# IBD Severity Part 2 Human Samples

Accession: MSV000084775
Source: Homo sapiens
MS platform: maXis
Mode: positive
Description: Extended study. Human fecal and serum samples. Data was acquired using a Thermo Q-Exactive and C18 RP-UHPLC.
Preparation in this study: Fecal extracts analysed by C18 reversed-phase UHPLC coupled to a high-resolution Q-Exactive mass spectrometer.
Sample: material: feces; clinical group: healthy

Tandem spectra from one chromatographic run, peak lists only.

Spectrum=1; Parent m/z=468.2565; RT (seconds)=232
m/e	Abundance [%]
110.0707	6.0
156.0762	15.2
180.1015	2.7
211.1232	3.0
225.1384	4.2
270.1339	2.1
271.1411	3.8
285.1592	26.4
286.1599	4.0
329.1514	2.1
343.1651	22.5
344.1734	100.0
345.1758	30.8
346.1842	2.0
468.2538	4.2

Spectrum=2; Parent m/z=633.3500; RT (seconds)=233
m/e	Abundance [%]
89.0587	39.5
111.0428	12.0
131.0701	8.7
133.0859	49.4
155.0715	10.4
177.1122	48.6
199.0985	8.6
239.1516	10.9
243.1181	9.2
283.1796	11.2
287.1461	12.3
291.1728	9.0
293.1492	8.7
303.1700	21.2
327.2035	11.9
330.1239	8.9
371.2338	10.3
375.2066	8.8
437.2358	12.7
630.3279	100.0
630.8268	14.8
631.3335	12.7

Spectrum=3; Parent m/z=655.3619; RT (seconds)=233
m/e	Abundance [%]
89.0595	4.2
131.0678	1.0
133.0853	5.8
166.0906	0.9
177.1136	2.7
199.0934	0.9
221.1404	0.8
245.1391	0.9
311.0815	1.0
331.1853	1.2
349.1756	0.9
415.2502	1.0
416.2576	0.9
622.0307	0.8
634.3126	0.9
644.8682	1.3
652.2869	0.9
652.3400	13.3
652.8423	11.4
653.3426	6.9
653.8335	0.8
655.3521	100.0

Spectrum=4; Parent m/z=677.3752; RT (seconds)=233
m/e	Abundance [%]
89.0614	21.0
133.0854	52.2
137.0629	13.8
177.1108	27.9
261.1319	12.1
310.1271	10.3
311.0846	12.6
313.1561	14.9
326.1157	11.6
349.1996	13.0
437.2323	17.9
511.0941	10.7
525.3041	11.9
565.9738	15.9
567.7599	14.5
570.9620	11.7
622.0307	12.3
655.3467	10.5
674.3533	100.0
674.8524	68.1
675.3538	22.1

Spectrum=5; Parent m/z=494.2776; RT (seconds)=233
m/e	Abundance [%]
84.0794	24.9
177.1140	31.4
180.1041	42.1
220.9358	21.8
288.9235	24.1
303.1756	28.0
333.0611	33.0
379.2064	28.7
423.9922	31.8
491.2549	44.5
491.7630	39.5
492.2548	100.0
492.7587	52.1

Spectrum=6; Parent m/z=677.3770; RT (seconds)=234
m/e	Abundance [%]
87.0440	26.9
89.0602	69.1
133.0859	74.0
177.1139	18.9
199.1422	15.5
221.1370	14.6
243.1245	14.4
261.1332	25.2
303.1695	22.0
307.1784	19.1
327.1979	25.0
331.1722	14.2
345.0850	14.2
375.2018	23.5
481.2653	21.2
622.0306	18.4
660.3405	14.2
674.3555	100.0
674.8517	85.6
675.3199	18.4
675.3602	39.8
675.8535	29.7

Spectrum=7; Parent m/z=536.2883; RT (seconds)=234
m/e	Abundance [%]
99.0464	32.5
120.0800	55.5
133.0853	49.7
147.1118	43.5
180.1048	100.0
255.0618	41.4
263.1402	41.4
303.1698	81.2
397.0344	41.4
416.5079	31.4
435.2199	31.9
520.3589	31.4

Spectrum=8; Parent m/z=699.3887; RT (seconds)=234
m/e	Abundance [%]
116.0680	12.3
133.0863	26.8
177.1118	12.0
288.9257	11.3
305.1564	11.5
393.1973	12.9
486.2456	11.5
644.0114	25.1
678.3580	15.5
679.8008	11.1
685.3464	12.2
688.3958	10.1
696.3665	88.9
696.8735	100.0
697.3787	69.1
697.8634	27.1

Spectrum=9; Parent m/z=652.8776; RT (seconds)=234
m/e	Abundance [%]
89.0590	61.6
113.0601	10.6
133.0849	100.0
134.0922	18.9
155.0669	16.6
177.1135	45.6
199.0970	8.7
217.1005	12.8
243.1243	9.2
261.1333	16.5
263.1479	11.1
341.1486	13.5
375.2046	17.6
393.2094	10.2
407.7361	8.6
419.2290	12.4
437.2361	17.8
525.2866	10.6
528.6360	9.3
532.1717	9.0
568.2648	8.9
569.3162	10.4

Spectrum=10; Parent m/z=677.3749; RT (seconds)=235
m/e	Abundance [%]
89.0598	12.4
117.0902	4.3
133.0847	33.0
177.1119	10.7
303.1721	4.5
305.1575	8.6
325.1618	3.6
331.1811	4.6
349.1842	6.6
371.2312	3.8
375.2003	3.7
437.2354	7.7
481.2592	7.0
525.2910	4.8
526.2959	3.5
666.3730	4.2
666.8729	4.5
674.3573	100.0
674.8561	68.7
675.2797	3.7
675.3593	30.2
675.8617	17.5

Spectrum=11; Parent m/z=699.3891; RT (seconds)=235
m/e	Abundance [%]
133.0839	52.7
177.1126	42.2
178.1163	16.4
243.1227	23.8
261.1270	17.7
303.1664	16.1
305.1619	28.6
393.2073	20.7
419.2310	18.4
481.2639	47.3
554.2474	18.9
569.3096	24.8
584.9391	16.9
613.1336	24.3
644.0121	34.5
685.3378	15.9
688.9150	19.2
696.2552	17.9
696.3677	100.0
696.8790	93.4
697.3682	59.9
697.8815	23.3

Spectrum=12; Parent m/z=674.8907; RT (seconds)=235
m/e	Abundance [%]
89.0589	84.5
133.0850	100.0
134.0876	22.0
151.0943	22.7
177.1128	91.1
215.1301	23.4
261.1299	23.0
265.1664	26.3
287.1481	65.1
305.1579	36.8
327.1992	31.3
349.1802	43.4
375.1985	46.7
415.2580	27.3
437.2361	69.7
459.2459	21.7
481.2639	38.8
525.2916	48.0
569.3198	24.3
655.2942	23.4
666.3762	30.6
666.8777	51.3

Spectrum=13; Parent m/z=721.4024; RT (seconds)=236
m/e	Abundance [%]
133.0870	17.0
305.1503	22.5
481.2586	16.5
704.3024	19.4
718.3976	100.0
718.8809	62.7
719.3940	48.3

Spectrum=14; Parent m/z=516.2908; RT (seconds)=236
m/e	Abundance [%]
133.0461	63.5
171.1142	56.8
190.1199	54.8
202.0904	61.5
229.1315	86.5
263.1394	54.8
286.9731	55.8
303.1819	93.3
374.9535	54.8
462.2372	64.5
499.1177	76.0
514.2761	100.0
514.7586	87.5

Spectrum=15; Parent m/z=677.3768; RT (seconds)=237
m/e	Abundance [%]
89.0591	52.8
133.0848	87.4
134.0878	6.9
177.1115	36.8
195.1229	8.4
199.0944	8.6
239.1477	7.0
243.1201	7.9
265.1649	7.1
283.1737	11.0
287.1447	7.7
305.1569	10.4
327.2029	9.4
349.1850	9.4
415.2558	6.4
481.2632	14.1
525.2803	8.4
666.8732	7.7
674.3544	100.0
674.8571	66.8
675.3563	32.3
675.8625	11.5

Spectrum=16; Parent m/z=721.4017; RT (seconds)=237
m/e	Abundance [%]
133.0853	56.5
134.0882	23.2
155.0685	21.7
177.1126	71.7
217.1095	23.9
226.9481	21.7
375.1997	35.9
393.2120	35.9
437.2390	25.0
525.2795	43.5
569.3191	22.1
591.3313	25.7
643.2194	23.9
663.2036	23.5
710.3826	20.6
717.7427	23.2
718.2955	29.0
718.3776	88.4
718.8844	100.0
719.3698	85.1

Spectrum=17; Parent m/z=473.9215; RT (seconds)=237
m/e	Abundance [%]
180.1043	32.2
203.1057	16.0
305.1624	29.8
325.1526	26.9
346.1251	20.7
373.1328	15.4
437.2427	22.1
461.5319	17.0
471.9039	77.1
472.2457	100.0

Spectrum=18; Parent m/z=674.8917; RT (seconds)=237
m/e	Abundance [%]
89.0601	58.2
133.0860	100.0
134.0886	13.3
177.1117	56.0
195.1242	11.8
199.0961	12.3
219.1212	11.4
221.1417	18.5
243.1216	14.9
245.1362	8.9
283.1735	10.7
287.1445	15.4
327.1996	9.1
349.1846	8.9
371.2372	12.9
375.1995	10.1
415.2529	11.4
437.2348	20.8
438.1155	8.1
459.2787	10.9
655.2982	9.7
673.3056	11.0

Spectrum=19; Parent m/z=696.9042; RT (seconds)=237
m/e	Abundance [%]
89.0605	48.0
133.0849	100.0
134.0891	12.7
177.1112	35.8
199.0972	17.1
221.1384	12.9
239.1507	11.4
261.1397	22.4
287.1485	13.6
305.1583	13.0
327.1999	22.1
349.1816	13.7
353.2164	18.1
437.2348	29.8
459.2502	12.7
463.2538	15.4
481.2704	15.5
512.5578	12.1
525.2894	12.6
547.3471	13.7
622.0109	13.6
688.8862	39.1

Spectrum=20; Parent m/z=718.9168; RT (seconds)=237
m/e	Abundance [%]
89.0588	27.2
131.0694	24.1
133.0877	100.0
134.0892	23.5
177.1125	92.8
243.1237	24.5
283.1436	20.7
283.1692	26.9
305.1599	30.3
349.1842	25.8
364.1622	21.1
383.2345	19.7
455.2560	24.1
507.2898	25.5
525.2896	25.5
570.7485	22.4
710.4057	21.8

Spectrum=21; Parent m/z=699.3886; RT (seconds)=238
m/e	Abundance [%]
89.0597	39.1
133.0860	63.6
177.1113	30.1
221.1375	7.6
261.1303	7.1
287.1466	6.9
303.1715	11.2
305.1598	9.1
331.1776	10.1
393.2097	6.6
437.2411	9.4
463.2523	10.3
481.2564	8.4
569.3143	9.7
644.0003	16.1
688.3849	12.2
688.8917	7.6
689.3846	13.9
696.3716	100.0
696.8718	72.6
697.3727	43.3
697.8716	19.1

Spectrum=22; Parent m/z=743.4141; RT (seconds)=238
m/e	Abundance [%]
89.0620	6.4
133.0824	4.0
177.1111	4.4
180.1013	2.6
238.1115	2.1
261.1292	2.6
327.2036	2.4
349.1982	2.1
432.9376	2.4
463.7584	2.2
644.0114	2.1
733.4250	4.0
740.3954	14.4
740.8929	14.9
741.4138	6.5
741.8884	5.9
743.4042	100.0

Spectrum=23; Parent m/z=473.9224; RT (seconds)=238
m/e	Abundance [%]
89.0592	32.0
143.1199	13.6
166.0833	13.8
277.0934	14.0
300.8996	13.8
346.1210	14.3
390.1678	14.5
410.1750	14.9
437.2341	13.2
451.1640	16.5
459.1533	15.8
463.2585	14.3
471.9115	100.0
472.2417	66.5
472.3183	15.1

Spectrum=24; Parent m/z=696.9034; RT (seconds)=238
m/e	Abundance [%]
89.0585	48.0
113.0567	8.6
131.0686	12.6
133.0847	100.0
175.0996	9.3
177.1123	36.8
205.1039	9.5
217.1037	8.9
221.1461	12.1
243.1193	9.5
265.1691	8.3
305.1582	14.3
353.2151	11.8
375.2011	16.2
419.2202	10.3
437.2347	21.1
481.2646	15.9
525.3003	10.0
569.3143	8.6
666.3054	9.3
688.3774	16.1
688.8826	12.1

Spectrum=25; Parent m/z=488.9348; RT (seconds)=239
m/e	Abundance [%]
84.0763	9.9
133.0845	18.5
188.0770	11.2
199.1172	11.3
285.9835	10.7
287.1514	13.8
309.1699	10.7
331.2257	10.7
343.1614	16.0
345.1451	16.7
350.1862	9.1
361.1459	17.3
437.2303	14.5
470.2392	9.7
470.2725	11.0
481.2574	12.7
486.2685	11.8
486.3268	12.3
486.5807	35.4
486.9194	36.8
487.2551	26.7
488.9275	100.0

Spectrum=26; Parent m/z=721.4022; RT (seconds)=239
m/e	Abundance [%]
89.0598	15.2
99.0414	4.3
133.0852	54.3
177.1116	25.4
221.1402	4.4
283.1739	7.7
327.2049	5.5
331.1782	5.7
349.1824	6.6
375.2100	6.7
393.2089	7.0
415.2562	5.5
437.2400	16.3
481.2608	7.4
646.3677	4.2
710.3990	9.5
710.9004	14.4
711.4041	9.6
718.3839	100.0
718.8863	74.2
719.3892	35.6
719.8885	8.5

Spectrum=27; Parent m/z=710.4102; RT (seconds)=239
m/e	Abundance [%]
73.0280	9.3
89.0608	26.5
90.0618	8.4
133.0844	100.0
155.0715	10.7
177.1109	43.8
201.1119	7.9
217.1049	9.1
239.1519	9.6
243.1228	11.9
261.1328	11.8
305.1570	22.8
331.1722	10.7
333.1867	8.3
349.1849	15.8
393.2100	21.4
419.2240	11.0
437.2422	8.7
481.2624	15.4
482.2673	8.6
525.2881	10.9
570.3176	9.9

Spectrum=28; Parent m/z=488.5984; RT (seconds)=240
m/e	Abundance [%]
129.1080	18.0
133.0864	12.0
199.1483	15.1
217.1035	10.0
261.1404	15.5
288.9261	12.9
319.1624	9.8
345.1415	27.0
346.1405	14.1
349.1819	10.5
394.2143	9.8
429.2299	12.7
431.2771	17.2
434.3276	10.1
437.2357	11.3
454.2661	11.2
465.2535	17.2
481.2714	10.3
486.5895	100.0
486.9203	46.9

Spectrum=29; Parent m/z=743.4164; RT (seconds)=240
m/e	Abundance [%]
89.0606	32.2
133.0858	73.4
175.0971	18.7
177.1118	37.7
199.0962	12.5
207.0620	10.5
221.1412	11.1
243.1179	12.2
305.1555	16.8
309.1913	15.6
375.2014	12.5
415.2582	22.5
419.2254	10.6
437.2384	12.3
463.2459	13.5
481.2661	11.8
722.3820	16.5
729.3976	11.7
740.3964	100.0
740.8913	61.2
741.3929	28.0
741.9084	12.3

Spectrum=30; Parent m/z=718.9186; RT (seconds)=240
m/e	Abundance [%]
89.0593	55.9
133.0860	100.0
175.0972	18.3
177.1111	76.3
217.1084	26.2
221.1397	20.7
261.1333	30.8
265.1609	33.4
283.1757	30.4
287.1485	14.1
349.1900	17.3
375.2047	17.9
393.2051	29.6
419.2404	16.9
437.2383	20.7
481.2720	25.0
491.2639	17.7
569.3069	25.4
655.8187	13.7
710.4015	63.0
710.8826	31.0
711.1855	16.7

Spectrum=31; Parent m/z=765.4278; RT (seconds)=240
m/e	Abundance [%]
89.0603	2.3
133.0839	14.1
221.1400	4.1
283.0909	2.3
754.4187	3.4
754.9279	3.9
762.4025	9.5
762.9142	10.7
763.4308	4.8
763.9208	3.4
765.4186	100.0

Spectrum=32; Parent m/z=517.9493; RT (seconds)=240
m/e	Abundance [%]
89.0569	16.6
107.0484	11.4
131.0011	12.2
133.0874	45.0
177.1077	16.6
221.0414	11.2
239.1598	11.8
252.1224	11.2
261.1342	17.9
303.1706	22.7
309.1844	12.8
339.0177	11.8
370.8789	11.4
417.2602	11.6
453.2544	11.8
465.3028	12.8
478.2467	11.4
486.9137	12.6
515.9407	100.0
516.2703	73.0

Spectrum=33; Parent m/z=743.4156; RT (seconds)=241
m/e	Abundance [%]
89.0592	24.9
133.0852	78.0
134.0898	7.7
177.1129	30.2
199.0930	8.5
261.1308	8.3
265.1688	10.4
287.1447	12.3
305.1612	9.8
349.1894	9.9
371.2267	8.7
375.1956	14.8
415.2548	8.9
481.2595	7.5
591.3286	10.0
732.4030	11.2
732.9135	13.4
740.3947	100.0
740.8936	64.4
741.3034	8.3
741.3987	32.7
741.9012	18.3

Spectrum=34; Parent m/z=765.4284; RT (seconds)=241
m/e	Abundance [%]
87.0449	3.3
89.0597	6.2
133.0857	13.7
177.1128	10.6
221.1393	5.3
239.1509	3.2
283.1732	6.0
309.1896	3.0
350.1804	3.2
437.2315	3.4
463.2505	3.4
481.2564	5.2
555.2347	2.7
644.0201	4.0
730.1539	2.8
743.8975	2.9
754.9240	6.1
762.4010	14.6
762.9200	16.2
763.4134	5.9
763.9117	4.7
765.4190	100.0

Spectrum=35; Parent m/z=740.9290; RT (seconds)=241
m/e	Abundance [%]
89.0589	96.1
133.0854	100.0
177.1104	97.1
195.1230	23.7
221.1376	26.2
283.1752	29.3
287.1477	23.1
305.1610	40.8
309.1874	22.0
353.2204	27.3
371.2224	23.4
375.1992	33.8
393.2064	30.4
395.2266	22.8
459.2627	24.2
481.2646	46.8
525.2888	53.5
560.2062	22.5
569.3032	25.6
732.9070	44.2
733.3947	21.1
738.8401	21.1

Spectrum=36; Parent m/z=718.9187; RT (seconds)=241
m/e	Abundance [%]
87.0445	13.6
89.0594	51.0
131.0687	27.9
133.0856	100.0
134.0878	13.9
155.0690	13.7
175.0966	11.0
177.1107	83.3
195.1220	13.9
221.1364	11.0
226.9565	11.8
239.1501	23.9
243.1212	10.1
283.1729	28.7
287.1468	12.8
303.1744	14.3
327.1988	16.5
331.1749	21.1
371.2327	14.4
375.2090	16.7
393.2093	10.1
419.2340	16.7

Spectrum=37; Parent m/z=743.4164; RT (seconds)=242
m/e	Abundance [%]
89.0591	35.7
113.0615	9.3
133.0854	71.2
134.0885	11.0
177.1113	64.8
199.0989	11.5
269.1371	11.8
283.1801	16.3
287.1461	13.4
305.1585	19.9
327.2016	8.9
331.1725	11.1
349.1783	8.9
463.2552	11.0
569.3168	14.6
570.3224	9.8
732.4084	28.0
732.9168	12.0
733.4331	11.4
740.3953	100.0
740.8986	68.7
741.4009	26.6

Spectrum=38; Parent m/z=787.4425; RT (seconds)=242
m/e	Abundance [%]
89.0591	5.9
131.0694	3.6
133.0830	10.1
177.1065	6.2
287.1488	2.9
305.1524	4.4
393.2166	3.9
459.2769	5.3
472.2280	3.1
644.0069	3.7
776.4399	2.7
776.9343	3.3
784.4178	6.8
784.9240	16.2
785.4257	8.2
787.4308	100.0

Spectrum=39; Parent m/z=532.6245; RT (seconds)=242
m/e	Abundance [%]
87.0446	3.8
133.0872	6.8
166.0867	2.9
177.1109	2.9
180.1020	3.0
187.1068	2.9
239.1521	3.3
243.1316	2.9
313.1755	3.0
393.2061	4.1
430.2369	3.0
437.2372	3.7
438.2375	4.7
465.2417	3.6
481.2567	7.9
511.2579	3.4
522.2859	3.1
525.2878	4.0
530.3612	4.2
530.6113	15.5
530.9422	13.5
532.6177	100.0

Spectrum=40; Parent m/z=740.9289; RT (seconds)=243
m/e	Abundance [%]
89.0597	33.4
99.0442	5.3
133.0854	100.0
175.0922	13.5
177.1110	16.9
181.0867	7.4
219.1280	6.6
239.1470	5.6
243.1253	7.8
283.1741	13.0
287.1490	8.4
327.2014	8.5
329.1612	6.0
331.1727	17.3
349.1895	6.1
371.2270	8.5
419.2303	7.0
463.2590	8.0
482.2668	5.8
507.2746	5.8
539.1823	7.3
732.3985	10.5

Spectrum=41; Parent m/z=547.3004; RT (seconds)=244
m/e	Abundance [%]
89.0567	10.1
99.0454	12.2
133.0841	21.6
166.0883	15.5
175.0810	8.6
205.0878	7.9
261.1346	7.9
303.1049	9.1
303.1686	8.7
331.1787	7.5
349.1826	15.6
401.1009	7.9
430.8824	7.9
437.2370	16.8
448.2330	11.0
490.1537	10.1
503.2595	8.7
512.2700	8.2
525.2888	21.9
526.1897	18.6
545.2847	90.7
545.6205	100.0

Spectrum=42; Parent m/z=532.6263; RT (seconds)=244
m/e	Abundance [%]
87.0435	15.6
89.0593	32.6
129.0546	8.9
131.0713	10.2
133.0872	25.9
157.0834	9.4
177.1134	16.4
180.1025	10.9
195.0607	9.9
261.1266	12.0
305.1513	13.2
349.1845	13.7
393.2122	25.3
465.2509	9.0
481.2611	32.6
502.8605	9.0
511.1673	9.7
512.2787	9.6
525.2851	38.9
530.2129	10.0
530.6116	100.0
530.9464	78.4

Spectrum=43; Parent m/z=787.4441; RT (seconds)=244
m/e	Abundance [%]
89.0586	57.8
133.0858	100.0
134.0879	17.1
177.1102	32.2
219.1213	16.9
221.1413	35.1
243.1184	19.6
313.1871	16.6
349.1834	21.1
353.2194	17.1
371.2260	40.0
413.2227	20.0
437.2271	16.2
459.2704	18.2
591.3679	19.6
613.3380	16.2
776.4490	29.2
776.9588	23.8
784.4201	99.8
784.9454	67.0
785.4278	35.7
785.9248	20.0

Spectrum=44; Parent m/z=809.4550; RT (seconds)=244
m/e	Abundance [%]
89.0597	14.9
123.0486	4.0
133.0864	5.4
177.1102	12.0
221.1419	4.5
327.2005	4.0
644.0207	6.5
798.4552	5.1
806.4429	18.6
806.9405	16.5
807.3729	4.3
807.4493	13.6
807.9248	7.3
809.4440	100.0

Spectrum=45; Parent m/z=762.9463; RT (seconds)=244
m/e	Abundance [%]
89.0591	35.4
131.0680	21.5
133.0856	100.0
140.0642	12.9
175.0940	11.3
177.1126	59.6
178.1175	11.5
221.1405	14.2
239.1447	15.7
243.1216	9.3
265.1623	10.8
287.1458	8.6
371.2304	12.9
375.2035	8.5
393.2152	22.5
437.2311	9.2
463.2558	9.5
569.3171	11.2
644.0121	14.4
754.4240	13.0
754.9224	16.0
761.2720	9.5

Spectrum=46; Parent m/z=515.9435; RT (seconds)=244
m/e	Abundance [%]
89.0589	42.5
111.0456	12.3
133.0852	100.0
144.0782	9.1
166.0890	9.8
177.1109	12.5
180.1030	19.8
217.1028	11.2
236.1085	12.0
261.1321	9.0
303.1649	18.2
305.1577	11.9
349.1854	14.9
363.1277	8.3
371.2165	8.9
393.2109	19.3
437.2297	12.5
452.1734	10.2
475.0107	9.3
481.2564	28.2
514.2640	10.0
515.9380	76.1

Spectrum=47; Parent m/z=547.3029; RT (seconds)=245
m/e	Abundance [%]
87.0426	18.0
89.0589	57.1
133.0855	100.0
177.1128	39.3
180.1022	14.9
217.1000	23.0
287.1418	18.4
297.1284	14.2
303.1628	13.2
305.1542	20.4
349.1863	38.2
393.2042	17.1
399.1212	17.5
437.2398	48.3
454.2333	16.7
481.2610	21.3
514.2632	14.7
525.2803	19.1
529.2554	17.1
533.9669	12.9
545.2866	45.7
545.6199	45.7

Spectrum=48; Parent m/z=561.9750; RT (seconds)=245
m/e	Abundance [%]
86.0975	15.5
89.0591	30.7
133.0884	20.3
177.1115	18.7
180.0995	20.1
184.0696	15.1
217.1029	16.9
288.9225	17.1
305.1655	14.1
349.1760	20.9
382.2196	13.1
393.2066	24.3
436.1916	13.9
437.2381	36.3
481.2581	42.0
517.9461	24.9
524.3499	12.6
525.2910	35.6
536.2812	15.7
558.2892	15.7
559.9644	100.0
560.2927	63.3

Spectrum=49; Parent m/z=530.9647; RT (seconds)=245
m/e	Abundance [%]
89.0604	75.8
95.0489	26.0
133.0863	100.0
134.0929	37.0
177.1111	37.0
180.1043	29.1
199.0993	27.3
217.1001	26.7
221.1415	24.9
261.1250	54.0
287.1456	29.1
305.1504	43.6
349.1781	36.3
365.1495	26.0
393.2072	47.8
403.1992	28.7
437.2349	93.5
438.2361	43.6
481.2630	65.4
525.2892	91.3
526.2932	25.6
529.2716	41.9

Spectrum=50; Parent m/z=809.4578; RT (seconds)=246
m/e	Abundance [%]
89.0585	39.4
131.0683	18.6
133.0861	100.0
177.1122	58.8
221.1361	17.4
265.1721	14.9
288.9126	13.3
327.2022	16.1
349.1822	13.6
371.2366	16.5
415.2470	18.6
437.2288	16.1
463.2502	19.5
503.3105	22.2
517.9482	15.4
613.3522	16.7
798.9629	24.2
799.9553	14.5
806.3828	14.3
806.4384	37.8
806.9478	60.6
807.4507	60.2

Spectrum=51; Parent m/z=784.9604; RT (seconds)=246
m/e	Abundance [%]
89.0592	45.5
90.0635	11.1
131.0695	17.3
133.0861	100.0
177.1117	49.9
195.1267	13.5
221.1397	14.4
243.1210	13.1
261.1281	16.1
287.1474	25.7
288.9227	13.2
309.1921	12.3
327.2126	11.0
349.1838	11.7
360.2062	12.8
433.2253	11.3
459.2883	12.9
481.2661	12.3
525.2820	12.8
635.3559	14.3
776.4362	38.6
776.9379	15.0

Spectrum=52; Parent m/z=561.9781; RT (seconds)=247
m/e	Abundance [%]
87.0431	33.0
89.0599	63.8
131.0723	14.7
133.0853	31.4
177.1132	20.3
180.1079	18.9
188.1041	15.7
221.1422	14.1
287.1543	18.9
303.1702	23.9
305.1606	26.3
349.1772	25.1
393.2130	27.0
394.2185	14.7
433.1946	14.5
437.2375	18.3
481.2581	48.3
525.2906	18.3
550.9490	21.3
552.9484	14.5
559.9594	100.0
560.2935	80.0

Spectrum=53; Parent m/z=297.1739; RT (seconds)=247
m/e	Abundance [%]
79.0537	8.8
83.0850	30.1
110.0611	45.9
124.0752	100.0
125.0815	20.6
126.0905	50.2
136.0741	31.5
164.0724	49.0
166.0874	8.8
179.0977	8.3
180.1041	11.3
211.1244	30.8
212.1315	11.5
225.1426	15.4
256.1219	9.4
269.1283	16.1
270.1366	15.3
271.1467	14.1
283.1488	15.5
284.1496	8.4
285.1601	90.4
286.1580	18.0

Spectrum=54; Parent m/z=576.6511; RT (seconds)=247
m/e	Abundance [%]
89.0589	4.4
133.0841	10.2
166.0911	4.2
177.1127	6.0
180.1039	4.0
201.1134	3.5
303.1671	6.2
305.1550	6.8
350.1972	4.0
437.2341	7.6
455.2819	3.6
481.2468	6.4
482.2439	4.1
495.2248	3.9
525.2958	10.1
529.2133	4.2
554.9611	4.3
559.9585	5.0
570.6203	3.6
574.6409	23.7
574.9716	26.0
576.6429	100.0

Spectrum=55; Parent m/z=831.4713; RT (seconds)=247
m/e	Abundance [%]
89.0582	4.9
133.0854	24.8
177.1156	13.3
221.1395	5.5
239.1440	6.5
283.1743	5.5
287.1469	4.9
349.1865	5.2
371.2213	7.0
419.2276	5.2
503.2987	7.9
525.3042	6.1
622.0161	5.9
657.2621	5.2
678.7746	8.0
820.4640	7.9
820.9706	10.0
828.4415	18.7
828.9550	14.8
829.0294	5.9
829.4620	13.7
831.4601	100.0

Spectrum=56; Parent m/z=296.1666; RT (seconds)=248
m/e	Abundance [%]
83.0844	10.3
96.0809	9.1
110.0598	31.2
124.0748	100.0
125.0822	55.8
126.0896	21.4
136.0744	12.8
164.0701	27.6
166.0863	5.7
180.1003	11.2
210.1122	5.5
211.1220	13.8
212.1300	11.9
225.1344	7.6
239.1555	7.4
270.1380	10.1
271.1437	12.4
272.1450	6.5
283.1457	12.6
284.1552	7.7
285.1604	46.8
286.1598	5.6

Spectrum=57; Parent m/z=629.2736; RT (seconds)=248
m/e	Abundance [%]
291.1507	5.8
343.1661	25.1
344.1680	9.8
381.1120	23.8
382.1218	7.8
383.1240	12.4
399.1238	53.6
400.1281	34.9
401.1385	22.7
489.2317	7.0
505.1872	17.0
506.1961	100.0
507.1985	27.5
508.1981	10.6
524.2069	19.2
525.1970	12.6
528.1669	6.2
591.3213	10.9
613.3082	8.7
622.0305	35.3
623.0342	7.1
629.2648	88.1

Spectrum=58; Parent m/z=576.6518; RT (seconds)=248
m/e	Abundance [%]
87.0436	20.6
89.0597	35.4
107.0742	10.7
133.0846	53.6
155.0701	19.2
177.1137	17.0
217.1119	14.1
261.1277	12.8
349.1809	20.1
437.2325	22.8
438.2371	16.0
459.2820	11.1
479.2568	12.9
481.2627	46.5
507.2748	18.2
525.2859	33.3
526.2833	11.7
530.3254	10.5
559.9679	17.5
567.3006	13.9
574.6361	100.0
574.9684	56.1

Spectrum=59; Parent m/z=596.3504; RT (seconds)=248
m/e	Abundance [%]
343.1650	42.7
344.1716	100.0
345.1743	39.0
346.1768	5.3
468.2480	17.7
469.2549	17.7
470.2627	16.8
471.2657	4.0
593.3306	23.9
594.3353	10.3
596.3524	2.7

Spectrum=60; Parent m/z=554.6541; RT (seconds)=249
m/e	Abundance [%]
67.0547	5.7
89.0593	100.0
131.0702	12.5
133.0848	53.2
177.1100	22.7
261.1286	8.3
265.1382	5.9
287.1488	9.3
305.1615	17.3
327.2050	5.9
349.1840	19.6
361.0857	8.2
393.2099	23.1
437.2370	9.8
438.2382	8.1
461.2548	5.8
471.0748	5.8
479.2376	5.9
481.2610	18.4
482.2605	10.6
525.2903	20.5
526.2915	6.6

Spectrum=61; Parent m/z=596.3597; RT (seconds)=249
m/e	Abundance [%]
343.1654	46.2
344.1721	100.0
345.1757	48.2
346.1791	6.6
468.2481	18.3
469.2553	15.4
470.2646	29.7
471.2673	8.6
593.3311	24.0
594.3368	8.8
596.3514	7.0

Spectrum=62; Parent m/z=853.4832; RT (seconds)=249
m/e	Abundance [%]
89.0591	3.8
133.0843	4.7
157.0877	5.1
177.1079	7.9
210.1150	3.7
593.3089	3.9
593.3503	6.6
808.3247	4.2
842.4778	5.5
850.4532	8.8
850.9824	19.2
851.4832	6.1
853.4714	100.0

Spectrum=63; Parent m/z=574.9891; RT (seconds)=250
m/e	Abundance [%]
89.0595	100.0
107.0737	25.5
133.0861	91.8
166.0897	30.2
175.0984	22.8
177.1125	38.0
261.1292	23.9
289.1399	25.5
305.1542	23.4
305.1816	15.8
332.1877	18.2
372.9550	17.9
393.2144	31.2
437.2344	55.2
481.2613	89.1
481.7776	16.0
492.0055	16.0
500.1322	16.3
507.2871	17.4
525.2808	33.7
526.2905	27.2
569.3176	44.3
